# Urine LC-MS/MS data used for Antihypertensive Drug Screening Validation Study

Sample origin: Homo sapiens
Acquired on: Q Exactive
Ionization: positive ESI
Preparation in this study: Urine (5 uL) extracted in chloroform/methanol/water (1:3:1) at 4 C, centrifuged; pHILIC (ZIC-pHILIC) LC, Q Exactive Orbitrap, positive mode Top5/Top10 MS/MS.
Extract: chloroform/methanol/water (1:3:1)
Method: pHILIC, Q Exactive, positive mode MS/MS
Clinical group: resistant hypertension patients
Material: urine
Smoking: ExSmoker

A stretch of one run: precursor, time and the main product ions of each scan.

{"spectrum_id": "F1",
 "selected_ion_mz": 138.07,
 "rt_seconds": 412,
 "mz": [110.060, 110.072, 123.068, 94.065, 65.039, 93.057, 83.977, 96.873, 54.009],
 "RelativeIntensity": [1000, 834, 745, 630, 584, 571, 493, 491, 339]}

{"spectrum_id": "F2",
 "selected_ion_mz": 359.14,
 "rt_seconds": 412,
 "mz": [178.031, 109.010, 150.037, 88.021, 59.991, 116.053, 359.144, 209.076, 65.039, 58.066, 117.057, 234.241],
 "RelativeIntensity": [1000, 676, 608, 134, 108, 105, 101, 59, 47, 38, 33, 29]}

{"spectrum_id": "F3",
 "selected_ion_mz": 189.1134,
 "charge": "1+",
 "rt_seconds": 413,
 "mz": [107.060, 189.113, 148.087, 66.034, 64.927, 106.905, 123.965, 149.921],
 "RelativeIntensity": [1000, 838, 465, 444, 47, 44, 37, 24]}

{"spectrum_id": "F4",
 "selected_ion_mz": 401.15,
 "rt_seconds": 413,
 "mz": [178.031, 109.010, 150.037, 194.137, 401.152, 366.212, 310.090, 193.132, 314.180, 166.142, 97.088, 255.235, 231.173, 209.073],
 "RelativeIntensity": [1000, 713, 498, 211, 135, 60, 59, 57, 49, 40, 37, 36, 35, 31]}

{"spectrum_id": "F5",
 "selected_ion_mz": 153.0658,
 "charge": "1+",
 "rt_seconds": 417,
 "mz": [153.065, 126.055, 92.050, 110.060, 121.965, 108.044, 80.049, 123.964, 96.044, 144.981, 53.039, 122.024, 78.034, 146.980],
 "RelativeIntensity": [1000, 227, 212, 150, 96, 76, 67, 55, 53, 42, 39, 34, 19, 17]}

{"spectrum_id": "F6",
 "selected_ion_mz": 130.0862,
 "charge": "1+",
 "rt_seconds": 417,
 "mz": [112.076, 84.081, 130.087, 58.065, 67.054, 94.066, 73.028, 74.096, 95.049, 57.070, 88.076, 84.044, 90.053, 53.002],
 "RelativeIntensity": [1000, 471, 377, 213, 52, 51, 51, 49, 43, 41, 40, 39, 32, 31]}

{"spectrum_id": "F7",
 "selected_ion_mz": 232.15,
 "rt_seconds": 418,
 "mz": [85.029, 232.154, 173.081, 125.015, 149.128, 166.943, 60.081, 110.946, 56.974, 52.035],
 "RelativeIntensity": [1000, 302, 223, 39, 38, 36, 36, 32, 31, 30]}

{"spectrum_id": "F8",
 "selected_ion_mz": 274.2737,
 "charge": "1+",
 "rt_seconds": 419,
 "mz": [274.272, 88.075, 70.065, 110.072, 222.177, 106.087],
 "RelativeIntensity": [1000, 164, 101, 49, 48, 46]}

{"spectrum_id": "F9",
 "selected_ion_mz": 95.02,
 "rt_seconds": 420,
 "mz": [53.998, 54.034, 68.050],
 "RelativeIntensity": [1000, 888, 28]}

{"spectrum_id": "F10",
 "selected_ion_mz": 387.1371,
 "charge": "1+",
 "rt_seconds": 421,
 "mz": [178.032, 109.011, 150.037, 296.072, 65.039, 387.135, 356.095, 207.060, 209.073, 117.057, 298.087],
 "RelativeIntensity": [1000, 660, 562, 86, 82, 81, 76, 43, 36, 25, 23]}

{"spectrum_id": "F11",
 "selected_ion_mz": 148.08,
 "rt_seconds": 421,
 "mz": [64.927, 133.052, 123.965, 124.967, 120.080, 105.057, 103.054, 104.050, 105.964],
 "RelativeIntensity": [1000, 977, 533, 361, 61, 40, 36, 33, 32]}

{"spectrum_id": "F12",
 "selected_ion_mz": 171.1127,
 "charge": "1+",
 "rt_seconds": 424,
 "mz": [125.108, 171.113, 72.045, 89.071, 84.044, 55.055, 130.050, 57.058, 96.017, 112.076, 84.081, 95.013, 83.085, 100.112],
 "RelativeIntensity": [1000, 717, 358, 193, 154, 146, 128, 116, 115, 114, 62, 55, 42, 42]}

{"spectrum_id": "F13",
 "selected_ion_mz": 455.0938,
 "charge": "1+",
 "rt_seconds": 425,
 "mz": [178.031, 150.037, 109.010, 375.139, 65.039, 209.076, 58.066, 250.108, 117.057, 344.096, 136.021, 300.069],
 "RelativeIntensity": [1000, 697, 678, 242, 84, 79, 58, 35, 35, 26, 25, 21]}

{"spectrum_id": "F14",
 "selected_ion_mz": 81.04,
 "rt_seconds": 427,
 "mz": [54.034, 53.998],
 "RelativeIntensity": [1000, 422]}

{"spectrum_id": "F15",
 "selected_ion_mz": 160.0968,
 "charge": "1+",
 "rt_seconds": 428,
 "mz": [100.075, 98.060, 142.086, 160.097, 98.096, 70.065, 86.060, 69.033, 56.050, 72.081, 57.070, 55.055, 90.055, 96.081],
 "RelativeIntensity": [1000, 783, 742, 540, 377, 322, 201, 191, 123, 116, 113, 106, 102, 64]}

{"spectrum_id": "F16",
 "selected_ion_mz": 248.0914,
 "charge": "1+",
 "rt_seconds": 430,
 "mz": [84.044, 130.050, 91.054, 102.055, 56.050, 131.069, 65.039, 92.057, 137.079, 69.070, 231.144, 136.076, 153.128, 61.011],
 "RelativeIntensity": [1000, 842, 683, 123, 96, 58, 50, 41, 34, 32, 31, 29, 28, 21]}

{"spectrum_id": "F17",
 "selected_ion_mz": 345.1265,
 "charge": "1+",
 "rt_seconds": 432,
 "mz": [178.032, 109.011, 150.038, 345.127, 65.039, 58.065, 314.084, 209.076, 220.097, 117.057, 107.049],
 "RelativeIntensity": [1000, 604, 549, 90, 69, 46, 39, 37, 37, 33, 26]}

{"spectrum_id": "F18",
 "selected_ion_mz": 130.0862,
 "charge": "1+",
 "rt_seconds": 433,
 "mz": [112.076, 84.080, 130.087, 58.065, 84.044, 94.065, 67.054, 73.028, 95.049, 69.070, 103.055],
 "RelativeIntensity": [1000, 487, 445, 170, 108, 72, 67, 43, 37, 27, 21]}

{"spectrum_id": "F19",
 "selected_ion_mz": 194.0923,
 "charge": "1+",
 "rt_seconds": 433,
 "mz": [153.065, 126.055, 110.060, 136.039, 96.044, 80.049, 67.042, 122.023, 78.034, 108.044],
 "RelativeIntensity": [1000, 171, 133, 64, 46, 42, 31, 25, 25, 23]}

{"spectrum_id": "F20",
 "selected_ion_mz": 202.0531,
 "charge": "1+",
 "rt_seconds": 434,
 "mz": [123.068, 202.052, 94.065, 95.073, 80.049, 138.055, 100.076],
 "RelativeIntensity": [1000, 416, 397, 182, 57, 46, 41]}

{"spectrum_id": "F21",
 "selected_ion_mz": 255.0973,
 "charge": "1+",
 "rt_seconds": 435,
 "mz": [84.045, 130.050, 81.034, 109.029, 126.056, 53.039, 56.050, 83.060, 238.072, 129.066, 84.081, 147.075, 83.049],
 "RelativeIntensity": [1000, 817, 461, 380, 153, 105, 100, 57, 49, 47, 46, 41, 20]}

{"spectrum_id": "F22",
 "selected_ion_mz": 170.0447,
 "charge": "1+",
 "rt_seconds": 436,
 "mz": [95.013, 153.067, 124.039, 58.066, 100.076, 121.967, 152.034, 170.044],
 "RelativeIntensity": [1000, 204, 169, 40, 37, 32, 23, 20]}

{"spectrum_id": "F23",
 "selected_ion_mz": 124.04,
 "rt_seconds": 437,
 "mz": [95.013, 83.060, 124.040, 96.044],
 "RelativeIntensity": [1000, 50, 49, 35]}

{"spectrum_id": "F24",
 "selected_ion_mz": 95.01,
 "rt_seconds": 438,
 "mz": [53.998, 95.013, 54.034, 68.050],
 "RelativeIntensity": [1000, 669, 653, 103]}

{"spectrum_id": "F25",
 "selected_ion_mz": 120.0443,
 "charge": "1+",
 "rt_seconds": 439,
 "mz": [92.050, 65.039, 120.044],
 "RelativeIntensity": [1000, 746, 744]}

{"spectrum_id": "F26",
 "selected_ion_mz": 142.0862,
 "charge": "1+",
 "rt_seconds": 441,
 "mz": [142.087, 68.050, 96.081, 72.081, 100.075, 56.050, 81.034, 58.066, 55.054, 114.102, 101.079, 114.055, 82.065, 69.069],
 "RelativeIntensity": [1000, 827, 683, 345, 281, 79, 50, 30, 30, 27, 26, 24, 24, 21]}

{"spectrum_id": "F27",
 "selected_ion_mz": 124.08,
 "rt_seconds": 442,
 "mz": [95.013, 124.076, 96.044, 83.013],
 "RelativeIntensity": [1000, 418, 34, 30]}

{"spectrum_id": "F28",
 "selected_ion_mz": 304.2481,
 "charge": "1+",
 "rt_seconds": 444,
 "mz": [111.117, 69.070, 130.064, 55.054, 199.169, 53.002, 85.029],
 "RelativeIntensity": [1000, 752, 175, 131, 126, 70, 69]}

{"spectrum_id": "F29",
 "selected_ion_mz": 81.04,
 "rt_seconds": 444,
 "mz": [54.034, 53.998, 66.920],
 "RelativeIntensity": [1000, 449, 22]}

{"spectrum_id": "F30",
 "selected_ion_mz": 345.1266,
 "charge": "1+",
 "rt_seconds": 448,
 "mz": [178.032, 109.010, 150.037, 345.128, 65.039, 314.085, 58.066, 209.073, 107.049, 220.097, 117.057],
 "RelativeIntensity": [1000, 643, 555, 91, 72, 47, 41, 41, 30, 27, 27]}

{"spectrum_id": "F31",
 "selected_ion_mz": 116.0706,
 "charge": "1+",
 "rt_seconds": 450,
 "mz": [116.071, 70.065, 98.060, 55.018, 55.054, 71.049, 57.034, 100.113, 99.044],
 "RelativeIntensity": [1000, 504, 439, 398, 147, 118, 100, 24, 23]}

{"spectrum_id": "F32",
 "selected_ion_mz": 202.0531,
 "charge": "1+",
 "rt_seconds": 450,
 "mz": [123.068, 202.052, 94.065, 95.073, 184.042, 80.049, 139.046, 138.055, 138.037, 122.060, 102.091],
 "RelativeIntensity": [1000, 415, 361, 191, 87, 54, 42, 35, 22, 22, 21]}

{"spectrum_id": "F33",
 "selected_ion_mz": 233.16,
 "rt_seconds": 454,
 "mz": [85.029, 86.032, 233.159, 174.084, 187.883, 62.929, 173.082, 210.181, 129.171],
 "RelativeIntensity": [1000, 616, 582, 181, 98, 58, 47, 47, 44]}

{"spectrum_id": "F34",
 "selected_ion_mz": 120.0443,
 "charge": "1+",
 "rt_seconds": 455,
 "mz": [92.050, 120.044, 65.039, 74.060, 93.045, 53.002, 67.956, 57.009],
 "RelativeIntensity": [1000, 838, 732, 27, 27, 23, 22, 21]}

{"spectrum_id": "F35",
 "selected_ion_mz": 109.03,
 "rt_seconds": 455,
 "mz": [62.990, 65.006, 109.032, 76.018, 55.084],
 "RelativeIntensity": [1000, 593, 375, 38, 30]}

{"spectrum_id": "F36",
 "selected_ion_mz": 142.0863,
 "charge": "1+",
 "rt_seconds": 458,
 "mz": [142.087, 68.050, 96.081, 56.050, 100.075, 114.055, 82.065],
 "RelativeIntensity": [1000, 826, 622, 63, 38, 31, 27]}

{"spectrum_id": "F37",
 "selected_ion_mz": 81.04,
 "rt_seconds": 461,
 "mz": [54.034, 53.998],
 "RelativeIntensity": [1000, 378]}

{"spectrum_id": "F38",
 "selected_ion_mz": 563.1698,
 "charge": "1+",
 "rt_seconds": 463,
 "mz": [178.032, 109.010, 150.037, 387.133, 563.164, 296.072, 65.039, 117.057, 298.087, 209.073, 58.065, 174.077, 356.097, 135.013],
 "RelativeIntensity": [1000, 711, 635, 150, 110, 92, 69, 44, 42, 29, 28, 26, 24, 23]}

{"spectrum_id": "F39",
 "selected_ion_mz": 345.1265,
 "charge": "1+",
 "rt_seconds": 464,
 "mz": [178.032, 109.011, 150.038, 345.128, 65.039, 314.084, 209.076, 58.065, 220.097, 107.049, 136.021, 162.022],
 "RelativeIntensity": [1000, 603, 487, 85, 64, 57, 44, 44, 33, 29, 23, 22]}

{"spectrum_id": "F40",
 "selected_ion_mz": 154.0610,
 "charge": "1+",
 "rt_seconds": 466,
 "mz": [154.061, 95.024, 112.051, 68.013, 136.051, 126.055, 69.045, 110.060, 108.044, 52.019, 110.072, 80.049, 67.042, 65.039],
 "RelativeIntensity": [1000, 692, 600, 515, 416, 170, 86, 64, 44, 20, 19, 18, 15, 15]}

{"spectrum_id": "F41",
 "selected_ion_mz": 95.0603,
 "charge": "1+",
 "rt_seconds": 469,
 "mz": [95.060, 53.998, 54.034, 68.050, 67.029],
 "RelativeIntensity": [1000, 968, 659, 225, 23]}

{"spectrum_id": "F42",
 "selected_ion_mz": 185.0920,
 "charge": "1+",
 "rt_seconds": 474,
 "mz": [149.071, 185.093, 121.076, 107.060, 167.082, 119.061, 111.055, 95.060, 131.060, 94.053, 93.044, 123.056, 97.039, 66.034],
 "RelativeIntensity": [1000, 835, 749, 700, 658, 447, 324, 256, 185, 144, 141, 130, 120, 79]}

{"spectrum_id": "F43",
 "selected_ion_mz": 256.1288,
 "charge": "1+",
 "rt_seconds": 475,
 "mz": [84.081, 85.029, 151.087, 168.113, 210.123, 239.138, 95.013, 56.050, 197.044, 193.134, 97.040, 214.120, 82.065, 125.071],
 "RelativeIntensity": [1000, 962, 596, 339, 258, 122, 119, 115, 113, 107, 54, 37, 35, 31]}

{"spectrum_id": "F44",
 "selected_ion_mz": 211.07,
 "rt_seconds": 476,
 "mz": [165.067, 211.071, 98.984, 141.041, 126.056, 150.043, 170.063, 138.056, 126.074, 110.060, 80.049, 105.034, 108.044, 95.013],
 "RelativeIntensity": [1000, 723, 195, 192, 177, 162, 122, 46, 46, 42, 40, 39, 35, 33]}

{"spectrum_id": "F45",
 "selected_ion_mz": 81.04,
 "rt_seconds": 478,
 "mz": [54.034, 53.998],
 "RelativeIntensity": [1000, 376]}

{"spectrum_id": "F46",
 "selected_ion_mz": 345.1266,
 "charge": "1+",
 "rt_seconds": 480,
 "mz": [178.031, 109.010, 150.037, 345.128, 314.084, 65.039, 220.096, 209.076, 58.065, 107.049, 117.057, 136.023],
 "RelativeIntensity": [1000, 647, 566, 85, 64, 58, 39, 39, 35, 29, 28, 21]}

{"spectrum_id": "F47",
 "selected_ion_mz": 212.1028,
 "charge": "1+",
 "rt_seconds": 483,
 "mz": [124.087, 109.076, 83.060, 166.097, 170.093, 96.069, 58.066, 72.081, 123.011, 56.050, 95.060, 68.050, 194.094, 97.076],
 "RelativeIntensity": [1000, 253, 215, 207, 172, 115, 93, 77, 69, 68, 63, 58, 58, 42]}

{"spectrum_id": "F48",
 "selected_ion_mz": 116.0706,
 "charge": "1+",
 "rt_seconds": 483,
 "mz": [98.060, 116.071, 70.065, 98.096, 55.018, 55.054, 72.045, 99.105, 69.034, 84.081, 54.034, 75.055],
 "RelativeIntensity": [1000, 789, 299, 276, 261, 217, 201, 112, 94, 25, 23, 22]}

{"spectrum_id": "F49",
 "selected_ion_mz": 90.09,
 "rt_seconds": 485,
 "mz": [72.081, 90.091, 70.065],
 "RelativeIntensity": [1000, 507, 105]}

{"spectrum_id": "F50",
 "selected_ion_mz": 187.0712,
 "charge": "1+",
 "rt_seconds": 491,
 "mz": [86.060, 141.065, 187.072, 96.068, 97.076, 125.071, 95.060, 169.060, 123.056, 62.929, 81.045, 69.033, 146.080, 121.965],
 "RelativeIntensity": [1000, 485, 359, 280, 231, 203, 192, 181, 172, 75, 65, 41, 40, 31]}

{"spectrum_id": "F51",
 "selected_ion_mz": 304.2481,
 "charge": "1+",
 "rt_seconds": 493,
 "mz": [111.116, 69.070, 199.168, 55.054, 53.003, 83.086],
 "RelativeIntensity": [1000, 718, 124, 109, 60, 28]}

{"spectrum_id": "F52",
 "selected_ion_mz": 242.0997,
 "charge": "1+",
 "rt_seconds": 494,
 "mz": [242.099, 110.071, 224.090, 172.116],
 "RelativeIntensity": [1000, 148, 132, 39]}

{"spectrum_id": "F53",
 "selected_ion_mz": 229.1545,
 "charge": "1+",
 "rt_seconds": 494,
 "mz": [229.153, 70.065, 142.086, 58.065, 96.081, 60.081, 114.055, 82.065, 183.092, 80.050, 114.091, 124.075, 55.054, 184.042],
 "RelativeIntensity": [1000, 760, 236, 107, 69, 54, 51, 21, 20, 18, 18, 17, 15, 15]}

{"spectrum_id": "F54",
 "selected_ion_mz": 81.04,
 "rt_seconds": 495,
 "mz": [54.034, 53.998, 76.015],
 "RelativeIntensity": [1000, 359, 21]}

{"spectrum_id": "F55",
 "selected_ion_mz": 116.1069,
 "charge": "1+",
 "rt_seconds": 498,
 "mz": [116.107, 98.096, 99.105, 84.081, 98.060, 70.065, 55.018],
 "RelativeIntensity": [1000, 920, 572, 163, 76, 72, 38]}

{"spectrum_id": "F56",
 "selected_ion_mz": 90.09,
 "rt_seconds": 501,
 "mz": [72.081, 90.091, 70.065, 57.058],
 "RelativeIntensity": [1000, 507, 105, 22]}

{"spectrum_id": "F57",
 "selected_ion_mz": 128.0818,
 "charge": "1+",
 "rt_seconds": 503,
 "mz": [128.081, 82.065, 86.060, 57.045, 55.055, 111.055],
 "RelativeIntensity": [1000, 653, 365, 326, 39, 19]}

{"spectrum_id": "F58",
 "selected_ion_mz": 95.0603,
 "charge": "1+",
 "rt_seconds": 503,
 "mz": [95.060, 53.998, 54.034, 68.050],
 "RelativeIntensity": [1000, 655, 483, 241]}

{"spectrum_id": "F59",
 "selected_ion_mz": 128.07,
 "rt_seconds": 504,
 "mz": [82.065, 86.060, 57.045, 55.055],
 "RelativeIntensity": [1000, 571, 430, 128]}

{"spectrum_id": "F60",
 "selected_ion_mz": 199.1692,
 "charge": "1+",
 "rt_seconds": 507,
 "mz": [69.070, 111.117, 55.055, 171.087, 156.064, 53.003, 158.155, 83.086, 71.049, 70.065],
 "RelativeIntensity": [1000, 608, 184, 149, 118, 67, 33, 31, 24, 22]}
